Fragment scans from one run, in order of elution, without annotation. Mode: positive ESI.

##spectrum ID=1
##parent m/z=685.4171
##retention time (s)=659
(132.0735,7.4%)
(153.1323,7.5%)
(194.1005,7.4%)
(209.1170,8.4%)
(213.1465,7.0%)
(247.0190,6.9%)
(316.1913,7.2%)
(350.7085,6.9%)
(371.7356,8.1%)
(379.0070,8.4%)
(400.2571,6.8%)
(407.9014,7.0%)
(409.2635,9.6%)
(410.0803,8.6%)
(448.3306,7.0%)
(455.2771,7.4%)
(460.7885,8.6%)
(487.3174,7.2%)
(514.2719,8.1%)
(524.9249,7.5%)
(553.8608,7.5%)
(583.8852,8.6%)
(619.0765,7.9%)
(665.4409,7.4%)
(670.4006,7.1%)
(670.9438,8.4%)
(683.4160,8.5%)
(685.4211,100.0%)
END

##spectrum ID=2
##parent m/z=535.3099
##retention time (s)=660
(132.9820,12.5%)
(153.0511,11.4%)
(158.9603,10.7%)
(158.9803,11.2%)
(162.9927,9.6%)
(183.0674,9.5%)
(216.9624,8.6%)
(261.0859,9.1%)
(262.1115,9.8%)
(271.1088,8.6%)
(275.1365,10.9%)
(284.3260,11.2%)
(295.0306,10.4%)
(295.0750,10.9%)
(301.1991,14.6%)
(315.1494,11.6%)
(333.2047,8.6%)
(355.2013,9.8%)
(371.1456,9.8%)
(386.7515,9.3%)
(479.4662,9.6%)
(486.2982,10.2%)
(488.1104,9.6%)
(492.3137,8.8%)
(532.3849,9.1%)
(533.1367,10.4%)
(533.2291,10.5%)
(535.3113,100.0%)
END

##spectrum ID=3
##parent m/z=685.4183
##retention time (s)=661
(110.9178,5.3%)
(146.0887,6.3%)
(177.0048,5.4%)
(186.1167,6.3%)
(218.9052,5.1%)
(221.1433,5.6%)
(226.0658,5.5%)
(234.0680,5.2%)
(246.1138,5.7%)
(358.1636,5.5%)
(388.2268,5.1%)
(411.1640,5.7%)
(438.2773,5.3%)
(454.9633,6.5%)
(458.2852,6.8%)
(463.1241,6.2%)
(496.8174,10.2%)
(505.3132,6.1%)
(513.3257,6.5%)
(543.3197,5.3%)
(547.2748,5.6%)
(554.8625,5.2%)
(569.4403,5.5%)
(591.0209,7.2%)
(629.3126,6.3%)
(642.4095,5.6%)
(670.9567,5.6%)
(685.4165,100.0%)
END

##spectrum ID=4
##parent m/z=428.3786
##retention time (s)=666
(116.0532,5.6%)
(118.9731,4.9%)
(142.1277,5.3%)
(158.0145,5.0%)
(158.9597,20.6%)
(161.0173,4.7%)
(191.1019,4.6%)
(231.1637,3.9%)
(235.1827,3.8%)
(236.0157,3.9%)
(264.9355,4.4%)
(275.1996,4.4%)
(290.9953,4.6%)
(293.0478,3.9%)
(295.1163,3.9%)
(299.1770,4.1%)
(313.2127,5.8%)
(315.1710,4.6%)
(317.0867,4.3%)
(325.2127,5.0%)
(328.1732,3.9%)
(343.2190,4.1%)
(371.2169,4.9%)
(382.2459,3.9%)
(412.3530,3.9%)
(424.4675,4.5%)
(426.2387,4.1%)
(428.3775,100.0%)
END

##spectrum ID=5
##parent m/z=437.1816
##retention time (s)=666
(151.0071,9.8%)
(162.9955,8.9%)
(184.8823,8.3%)
(184.9702,9.4%)
(186.0111,8.5%)
(190.0015,11.6%)
(213.0916,11.2%)
(215.2444,11.2%)
(232.1379,8.9%)
(242.2869,10.3%)
(255.0485,12.7%)
(255.1237,13.4%)
(275.0809,10.1%)
(279.1346,10.9%)
(300.1715,9.0%)
(301.1332,10.1%)
(301.1699,9.0%)
(325.0619,12.5%)
(325.2089,8.5%)
(327.2247,11.6%)
(345.1914,8.9%)
(373.2132,11.2%)
(389.1836,11.8%)
(393.2452,8.9%)
(434.2628,10.9%)
(435.0667,8.9%)
(435.3088,9.2%)
(437.1816,100.0%)
END

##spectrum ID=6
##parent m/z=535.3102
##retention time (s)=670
(119.0798,11.3%)
(130.1597,10.6%)
(147.1171,10.6%)
(151.1566,10.4%)
(162.9921,11.9%)
(177.1669,11.2%)
(184.9667,10.4%)
(188.9569,9.7%)
(191.0531,11.9%)
(211.0514,10.1%)
(214.0917,10.1%)
(227.0842,10.1%)
(255.0515,10.1%)
(263.0050,10.1%)
(269.1269,9.9%)
(275.0752,10.4%)
(282.2716,12.9%)
(300.0210,11.9%)
(344.1997,11.7%)
(351.0788,10.1%)
(399.2331,10.4%)
(489.3871,12.2%)
(493.8830,9.9%)
(521.3354,10.6%)
(533.3022,10.4%)
(533.3485,9.9%)
(533.3907,11.7%)
(535.3126,100.0%)
END

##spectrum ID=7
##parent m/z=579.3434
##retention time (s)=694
(90.9719,6.4%)
(184.9946,8.4%)
(198.9906,7.0%)
(219.0190,6.8%)
(221.0005,6.9%)
(235.0231,6.6%)
(241.0435,7.0%)
(243.9317,6.4%)
(255.0561,6.6%)
(300.2945,7.2%)
(304.0993,7.2%)
(310.9107,8.1%)
(315.1799,13.3%)
(321.1055,8.2%)
(327.2187,8.4%)
(327.2869,7.3%)
(345.2225,7.7%)
(352.1130,6.4%)
(360.1599,6.5%)
(373.2363,6.6%)
(442.1896,7.2%)
(444.3115,6.8%)
(493.3113,6.4%)
(540.2200,6.6%)
(546.1271,7.7%)
(575.8105,7.2%)
(576.5215,6.4%)
(579.3408,100.0%)
END

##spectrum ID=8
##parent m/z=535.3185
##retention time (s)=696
(103.9130,8.5%)
(121.1047,10.3%)
(140.0419,8.7%)
(140.0667,9.0%)
(155.0270,16.1%)
(158.9675,9.3%)
(186.9935,8.8%)
(189.1608,8.2%)
(199.0531,8.1%)
(209.1113,10.3%)
(220.9984,8.4%)
(247.0973,9.0%)
(255.0590,8.5%)
(276.9966,8.8%)
(301.0472,9.9%)
(327.2199,9.3%)
(355.2174,8.2%)
(359.1755,8.1%)
(391.1792,10.3%)
(409.8082,8.5%)
(468.0757,8.4%)
(470.9402,9.9%)
(471.1732,8.5%)
(487.1513,9.4%)
(489.3036,8.2%)
(516.0837,9.3%)
(523.9260,9.6%)
(535.3172,100.0%)
END

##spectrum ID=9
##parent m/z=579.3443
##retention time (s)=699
(90.9754,11.1%)
(158.9682,10.5%)
(164.1173,10.7%)
(183.1029,10.0%)
(199.0904,8.5%)
(200.0959,9.8%)
(213.0139,10.4%)
(241.0486,7.9%)
(241.9909,7.2%)
(259.1092,7.3%)
(271.0678,7.6%)
(287.1504,7.3%)
(302.9693,8.9%)
(315.1868,16.1%)
(325.2286,10.0%)
(327.2194,17.7%)
(329.2238,14.2%)
(340.1226,9.7%)
(341.1022,7.5%)
(341.2454,7.0%)
(349.7885,9.8%)
(371.1790,7.8%)
(373.2303,11.1%)
(412.1675,7.0%)
(444.0304,7.6%)
(477.2183,7.3%)
(568.5021,7.5%)
(579.3445,100.0%)
END

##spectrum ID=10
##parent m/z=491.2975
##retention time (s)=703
(90.9769,9.8%)
(112.0432,10.2%)
(163.0730,9.2%)
(169.0441,8.3%)
(178.9766,8.8%)
(184.9800,10.5%)
(221.0006,15.9%)
(231.1020,8.1%)
(237.1183,8.8%)
(239.0292,10.0%)
(255.1385,13.3%)
(285.0702,7.9%)
(286.9697,8.6%)
(315.2270,10.7%)
(324.1482,10.0%)
(354.8796,10.0%)
(355.2841,8.6%)
(362.0952,9.5%)
(373.1940,8.6%)
(433.2450,8.1%)
(434.2386,9.3%)
(443.2451,9.3%)
(448.2058,8.3%)
(453.3804,10.7%)
(476.4650,9.2%)
(487.5899,11.1%)
(489.3038,13.1%)
(491.2987,100.0%)
END

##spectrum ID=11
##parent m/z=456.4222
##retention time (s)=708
(116.0694,5.8%)
(123.0484,7.7%)
(123.1190,8.7%)
(134.9973,6.5%)
(147.1441,6.4%)
(148.9858,7.2%)
(179.9768,6.6%)
(184.9880,8.3%)
(205.0925,6.4%)
(271.0713,6.7%)
(280.1234,7.2%)
(287.1574,6.6%)
(321.2378,8.5%)
(337.7590,6.0%)
(340.1269,7.0%)
(341.2473,7.6%)
(343.2152,5.7%)
(363.2298,6.9%)
(400.3528,5.9%)
(401.2483,6.0%)
(411.1644,6.0%)
(421.1485,5.6%)
(426.3660,6.1%)
(442.3870,6.3%)
(453.2234,5.8%)
(454.3066,5.6%)
(454.4091,5.6%)
(456.4213,100.0%)
END

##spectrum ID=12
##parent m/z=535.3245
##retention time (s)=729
(107.0438,9.4%)
(121.0643,8.6%)
(123.0783,9.1%)
(142.9969,9.4%)
(155.0309,10.7%)
(158.9614,8.9%)
(163.0009,24.1%)
(184.9782,10.0%)
(193.8641,9.6%)
(213.0179,10.5%)
(233.0755,10.2%)
(235.0232,9.8%)
(293.0942,10.2%)
(301.2106,9.1%)
(316.1208,13.4%)
(317.1679,11.2%)
(327.1870,10.0%)
(340.9534,9.8%)
(343.2178,16.6%)
(378.8261,12.1%)
(401.3010,8.7%)
(446.1463,9.8%)
(469.1990,8.9%)
(491.3262,8.6%)
(495.3024,9.8%)
(510.4858,13.0%)
(515.6641,9.3%)
(535.3220,100.0%)
END

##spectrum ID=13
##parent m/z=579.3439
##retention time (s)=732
(126.0303,10.2%)
(155.0321,10.6%)
(165.0017,11.2%)
(174.9346,11.9%)
(183.0969,17.3%)
(243.0334,11.2%)
(243.1077,10.2%)
(255.0541,16.8%)
(273.1131,11.0%)
(282.0052,9.3%)
(282.8204,11.9%)
(289.9928,12.5%)
(291.1585,9.3%)
(291.9596,9.5%)
(298.0779,9.1%)
(315.1841,11.9%)
(322.1767,9.5%)
(325.1379,9.7%)
(327.2230,9.7%)
(344.1663,9.5%)
(351.0749,9.7%)
(352.2193,9.1%)
(373.2329,30.2%)
(375.0331,10.1%)
(440.1542,10.6%)
(445.2529,15.1%)
(521.2136,11.2%)
(579.3476,100.0%)
END

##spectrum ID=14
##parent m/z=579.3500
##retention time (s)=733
(90.9781,12.5%)
(117.0677,11.5%)
(162.9956,10.3%)
(196.0190,14.7%)
(221.0055,9.9%)
(227.1313,10.7%)
(236.9940,14.1%)
(241.0540,13.5%)
(244.0881,10.7%)
(245.0705,12.5%)
(254.9842,15.3%)
(271.1422,12.5%)
(303.1067,12.5%)
(313.0928,11.5%)
(319.2538,10.9%)
(326.0992,11.1%)
(327.2230,25.8%)
(328.2294,11.1%)
(329.2443,10.3%)
(340.0994,11.9%)
(341.0717,11.5%)
(342.1703,10.3%)
(367.1520,11.1%)
(374.2365,12.7%)
(445.1438,17.3%)
(521.2589,12.7%)
(569.3536,12.5%)
(579.3453,100.0%)
END

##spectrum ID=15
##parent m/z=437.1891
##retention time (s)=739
(90.9791,17.8%)
(90.9989,13.1%)
(162.9958,23.6%)
(175.0397,8.9%)
(195.0488,10.8%)
(199.0813,8.9%)
(226.9396,8.5%)
(229.0678,8.5%)
(230.9823,8.7%)
(241.0971,9.9%)
(243.1479,12.3%)
(255.0444,22.6%)
(291.0905,9.1%)
(299.1245,10.8%)
(300.2167,8.9%)
(301.0508,8.7%)
(301.1353,11.9%)
(303.1249,17.6%)
(325.2046,10.3%)
(327.2213,21.9%)
(333.2747,11.7%)
(335.1208,9.2%)
(370.2055,9.8%)
(373.2305,10.3%)
(381.2876,11.9%)
(434.3636,9.1%)
(435.3215,11.7%)
(437.1880,100.0%)
END

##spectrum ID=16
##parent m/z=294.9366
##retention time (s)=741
(76.9318,16.2%)
(92.9071,10.6%)
(111.1142,19.1%)
(112.1076,14.4%)
(114.9587,15.1%)
(115.9628,100.0%)
(116.9667,21.9%)
(117.9566,65.6%)
(119.9535,12.0%)
(125.9589,14.6%)
(133.9724,11.7%)
(135.9646,12.4%)
(147.0896,18.4%)
(147.9564,11.1%)
(157.9766,14.9%)
(158.9643,13.5%)
(163.0794,11.7%)
(173.0885,14.2%)
(179.0683,14.6%)
(213.1118,13.3%)
(214.1171,12.9%)
(229.9564,13.3%)
(243.0086,14.4%)
(247.9671,12.9%)
(252.9693,11.1%)
(255.2859,13.7%)
(267.1537,12.4%)
(279.1549,10.9%)
END

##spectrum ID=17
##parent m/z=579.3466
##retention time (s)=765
(90.9791,17.6%)
(106.9485,10.9%)
(118.9684,11.2%)
(138.9787,13.5%)
(158.9680,23.2%)
(163.0006,10.9%)
(174.9955,10.3%)
(191.0032,10.7%)
(216.0505,15.0%)
(221.0015,13.5%)
(227.0810,14.0%)
(243.0618,12.7%)
(271.1625,11.8%)
(280.1761,10.3%)
(315.1335,15.5%)
(327.1908,11.8%)
(327.2258,15.9%)
(328.2304,11.6%)
(331.2536,10.5%)
(349.1897,11.8%)
(352.2536,11.4%)
(367.0957,10.9%)
(395.2169,11.8%)
(441.2092,13.7%)
(445.0567,12.0%)
(487.2011,15.9%)
(577.2896,10.7%)
(579.3476,100.0%)
END

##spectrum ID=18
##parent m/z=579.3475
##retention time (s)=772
(107.0471,8.9%)
(154.9977,8.5%)
(158.9628,13.0%)
(184.9687,9.8%)
(215.0871,11.9%)
(219.0292,10.8%)
(227.9503,11.2%)
(228.0311,9.6%)
(236.9974,10.8%)
(247.0971,10.7%)
(255.0620,10.3%)
(259.1311,11.9%)
(271.1149,8.7%)
(288.1511,13.0%)
(305.2497,12.1%)
(319.2116,8.5%)
(327.2271,23.4%)
(343.2342,10.7%)
(344.2146,9.6%)
(413.1883,11.4%)
(441.1961,11.2%)
(451.0525,9.4%)
(453.1939,9.4%)
(524.3686,10.3%)
(554.9227,10.5%)
(555.2365,10.1%)
(576.2101,8.9%)
(579.3480,100.0%)
END

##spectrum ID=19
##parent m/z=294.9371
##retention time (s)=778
(86.1057,8.8%)
(90.9750,14.4%)
(100.9597,12.1%)
(115.9626,100.0%)
(116.9712,10.4%)
(117.9585,77.9%)
(117.9817,10.4%)
(118.9642,10.6%)
(119.9549,42.8%)
(125.9569,8.8%)
(133.9738,40.6%)
(135.9232,11.2%)
(135.9705,21.8%)
(142.9960,9.0%)
(149.0760,11.5%)
(161.9659,11.5%)
(168.9812,10.4%)
(172.0844,11.9%)
(185.9733,9.1%)
(191.0993,9.3%)
(202.1649,10.2%)
(207.9464,10.2%)
(229.9610,17.4%)
(232.9448,10.8%)
(233.1087,9.0%)
(254.2857,11.0%)
(278.1566,12.6%)
(293.2217,19.0%)
END

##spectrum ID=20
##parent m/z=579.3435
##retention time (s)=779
(139.0372,10.5%)
(164.0254,10.1%)
(164.1655,11.8%)
(170.9570,8.5%)
(179.0288,7.2%)
(206.9929,7.4%)
(212.2367,8.0%)
(232.0143,7.7%)
(234.0231,10.9%)
(246.0835,10.2%)
(251.0101,7.6%)
(255.0479,8.2%)
(283.1185,8.6%)
(296.1360,9.1%)
(307.0796,9.9%)
(316.0304,8.0%)
(327.2233,12.4%)
(373.2290,9.3%)
(397.2431,10.2%)
(399.1191,7.7%)
(437.1906,8.0%)
(445.0524,10.5%)
(479.2178,7.6%)
(509.1988,9.1%)
(509.3917,8.3%)
(577.0320,8.2%)
(577.3563,12.3%)
(579.3431,100.0%)
END

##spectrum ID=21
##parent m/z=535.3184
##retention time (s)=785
(140.0636,8.0%)
(153.0145,7.4%)
(162.9996,7.1%)
(205.0130,10.1%)
(208.9828,9.4%)
(234.0775,7.5%)
(245.0776,7.6%)
(253.1061,8.4%)
(255.0595,16.2%)
(265.1082,7.2%)
(271.1136,9.3%)
(290.0953,7.2%)
(315.1903,8.0%)
(329.2005,8.0%)
(332.2171,7.2%)
(337.1704,8.4%)
(343.2173,8.9%)
(353.1127,8.4%)
(367.8163,7.4%)
(368.1061,7.4%)
(368.6979,7.9%)
(398.2504,7.2%)
(403.1728,7.2%)
(405.1430,7.2%)
(443.7832,7.6%)
(463.3074,7.6%)
(532.3571,11.4%)
(535.3211,100.0%)
END

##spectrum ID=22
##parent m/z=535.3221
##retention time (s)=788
(141.0136,8.1%)
(158.9633,8.1%)
(161.0404,14.2%)
(183.0698,10.0%)
(217.0837,9.0%)
(219.0123,13.1%)
(226.0671,12.0%)
(226.9467,8.2%)
(229.0632,8.4%)
(231.1013,9.3%)
(233.0518,10.6%)
(239.0469,13.4%)
(250.9321,9.9%)
(261.0074,9.5%)
(261.0684,8.1%)
(267.0574,10.0%)
(271.1156,15.2%)
(301.2034,9.1%)
(305.0771,9.1%)
(355.2531,8.4%)
(381.3166,9.9%)
(397.1441,10.4%)
(401.2697,13.6%)
(420.1244,9.7%)
(431.1153,8.8%)
(434.1461,9.1%)
(456.7843,9.1%)
(535.3215,100.0%)
END

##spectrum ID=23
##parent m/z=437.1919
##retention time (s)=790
(129.9598,10.2%)
(140.0701,12.6%)
(156.9853,11.2%)
(163.0064,10.6%)
(173.0123,11.2%)
(187.1004,12.9%)
(192.0022,12.0%)
(205.9108,10.4%)
(215.1023,9.8%)
(221.0528,10.6%)
(235.0130,11.6%)
(239.0499,13.5%)
(255.0538,14.1%)
(270.3125,10.2%)
(275.1252,10.8%)
(277.7065,12.2%)
(285.1433,10.6%)
(301.1758,10.4%)
(305.1152,11.0%)
(306.1265,10.2%)
(322.0710,13.0%)
(326.2152,12.2%)
(344.1234,12.2%)
(385.7078,13.0%)
(392.6767,13.9%)
(434.2164,10.8%)
(435.3144,15.9%)
(437.1891,100.0%)
END

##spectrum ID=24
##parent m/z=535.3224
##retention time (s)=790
(109.0975,10.2%)
(121.1031,9.0%)
(158.9656,31.6%)
(169.9520,9.0%)
(176.9790,10.6%)
(203.9926,10.1%)
(207.0248,9.1%)
(229.1019,10.1%)
(231.0589,10.1%)
(231.1586,9.0%)
(233.0688,10.2%)
(255.0551,11.2%)
(256.2693,9.9%)
(280.9358,10.4%)
(283.1058,10.6%)
(311.2958,9.7%)
(325.2199,10.8%)
(343.2316,9.9%)
(352.9860,9.7%)
(359.1603,11.2%)
(385.1809,9.1%)
(487.1976,10.1%)
(493.3246,10.1%)
(532.3345,10.1%)
(532.3854,11.2%)
(533.0594,10.2%)
(533.3010,15.9%)
(535.3180,100.0%)
END

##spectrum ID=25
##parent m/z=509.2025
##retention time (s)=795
(90.9765,26.1%)
(124.0855,11.6%)
(150.9926,10.6%)
(174.9852,10.4%)
(190.0130,10.0%)
(195.0719,10.8%)
(221.0261,10.6%)
(223.1205,9.9%)
(231.1374,9.5%)
(240.1452,10.6%)
(249.1370,9.9%)
(256.2625,9.9%)
(274.9635,11.4%)
(283.2616,17.4%)
(288.8947,9.9%)
(291.0511,14.4%)
(305.2435,10.2%)
(327.1639,10.8%)
(327.2243,100.0%)
(328.2247,17.2%)
(360.1517,11.7%)
(371.2098,9.5%)
(373.2353,32.2%)
(374.2337,10.8%)
(377.2087,12.5%)
(461.2389,10.4%)
(497.3284,10.6%)
(507.3303,18.6%)
END

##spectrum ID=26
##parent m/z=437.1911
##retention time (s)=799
(130.1570,10.0%)
(132.9937,10.0%)
(146.9818,9.8%)
(148.9841,11.7%)
(155.0650,9.6%)
(162.9882,11.5%)
(169.0487,11.9%)
(175.9939,10.2%)
(184.9725,11.9%)
(187.0298,16.8%)
(188.9923,11.7%)
(204.1431,9.8%)
(205.9108,10.7%)
(231.0559,9.8%)
(231.1073,10.0%)
(255.0641,24.2%)
(257.1580,10.5%)
(265.0340,10.2%)
(283.1660,10.2%)
(303.1214,19.9%)
(303.1599,11.1%)
(325.2094,11.1%)
(327.2230,19.7%)
(347.2133,10.2%)
(373.1774,10.0%)
(435.2476,12.9%)
(435.3207,14.6%)
(437.1890,100.0%)
END

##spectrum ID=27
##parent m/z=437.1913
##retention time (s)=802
(95.0855,14.7%)
(113.0699,12.7%)
(162.9914,10.9%)
(184.9830,11.1%)
(185.0236,10.0%)
(213.1391,16.4%)
(217.0224,11.1%)
(236.1301,11.6%)
(255.0588,11.1%)
(278.1045,10.0%)
(297.8122,11.6%)
(299.1585,10.0%)
(302.9966,14.2%)
(303.1184,11.6%)
(313.1720,10.4%)
(322.1963,13.3%)
(325.2154,12.4%)
(327.2217,16.2%)
(334.1883,11.6%)
(339.1342,10.9%)
(371.1913,10.4%)
(373.2355,15.6%)
(375.2006,10.7%)
(393.2220,20.9%)
(435.2201,10.4%)
(435.2629,11.8%)
(435.3234,20.0%)
(437.1937,100.0%)
END

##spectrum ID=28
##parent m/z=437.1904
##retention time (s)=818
(105.9114,9.7%)
(135.0054,12.3%)
(145.0174,12.6%)
(158.9613,10.4%)
(161.9731,11.1%)
(163.0002,19.8%)
(187.0712,10.4%)
(191.0042,14.7%)
(216.1598,12.3%)
(239.0446,9.5%)
(242.2889,9.4%)
(255.0507,14.0%)
(257.0728,9.7%)
(261.1077,11.6%)
(281.2034,12.3%)
(301.0601,18.2%)
(301.1406,14.4%)
(307.1440,9.9%)
(316.1312,9.7%)
(327.2277,10.2%)
(347.2107,11.1%)
(367.2196,12.3%)
(369.2261,10.4%)
(376.8821,9.9%)
(384.4254,9.5%)
(412.2581,9.4%)
(435.3124,12.1%)
(437.1958,100.0%)
END

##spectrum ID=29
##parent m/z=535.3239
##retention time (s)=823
(101.0662,9.3%)
(113.1317,11.9%)
(174.9939,9.7%)
(184.9746,10.0%)
(221.0773,12.5%)
(226.0381,10.7%)
(263.0163,10.0%)
(298.1631,10.6%)
(301.1052,9.5%)
(301.2078,11.4%)
(319.1349,11.1%)
(321.0599,11.9%)
(323.0649,10.6%)
(327.2230,13.7%)
(348.9653,9.3%)
(355.2657,19.2%)
(365.1049,10.0%)
(381.0076,10.0%)
(399.0978,9.5%)
(401.3010,9.9%)
(409.1697,10.6%)
(424.3702,9.9%)
(469.3583,9.3%)
(490.4918,9.2%)
(532.3760,9.9%)
(533.2224,12.6%)
(533.3211,11.4%)
(535.3198,100.0%)
END

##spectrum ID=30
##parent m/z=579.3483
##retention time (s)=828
(90.9776,27.2%)
(140.0697,10.4%)
(142.0547,13.0%)
(155.0298,10.6%)
(162.9969,10.6%)
(184.0249,9.6%)
(220.9981,15.5%)
(233.0889,11.3%)
(245.1099,10.2%)
(247.1808,12.5%)
(250.0363,9.8%)
(297.0896,12.9%)
(299.1249,11.2%)
(327.2299,19.1%)
(328.2245,12.7%)
(366.1691,8.7%)
(373.2348,12.9%)
(437.2016,9.1%)
(441.1297,9.1%)
(445.2061,8.9%)
(445.2859,10.4%)
(447.2470,11.5%)
(447.2764,8.7%)
(448.2986,8.7%)
(487.3576,9.1%)
(576.4622,9.3%)
(577.3651,9.6%)
(579.3536,100.0%)
END

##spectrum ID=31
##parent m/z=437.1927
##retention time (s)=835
(90.9766,18.8%)
(132.1020,9.0%)
(148.9827,7.2%)
(158.9618,9.0%)
(159.0220,9.3%)
(162.9975,8.7%)
(173.0145,9.0%)
(175.0390,7.3%)
(181.0282,7.6%)
(181.0549,7.0%)
(195.2426,10.6%)
(197.0886,8.2%)
(206.0234,7.0%)
(207.0548,7.5%)
(207.0977,8.0%)
(220.0652,8.9%)
(234.0708,16.3%)
(235.9725,7.2%)
(255.0935,9.3%)
(256.0642,8.0%)
(266.1338,9.2%)
(299.1326,10.2%)
(327.2296,11.7%)
(369.1280,8.3%)
(373.2721,8.3%)
(420.3063,9.3%)
(434.2400,7.9%)
(437.1921,100.0%)
END

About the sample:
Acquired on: maXis
Sample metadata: method: C18 reversed phase, positive mode, maXis Impact; run type: blank
Title: Metabolome vs Metagenome Project
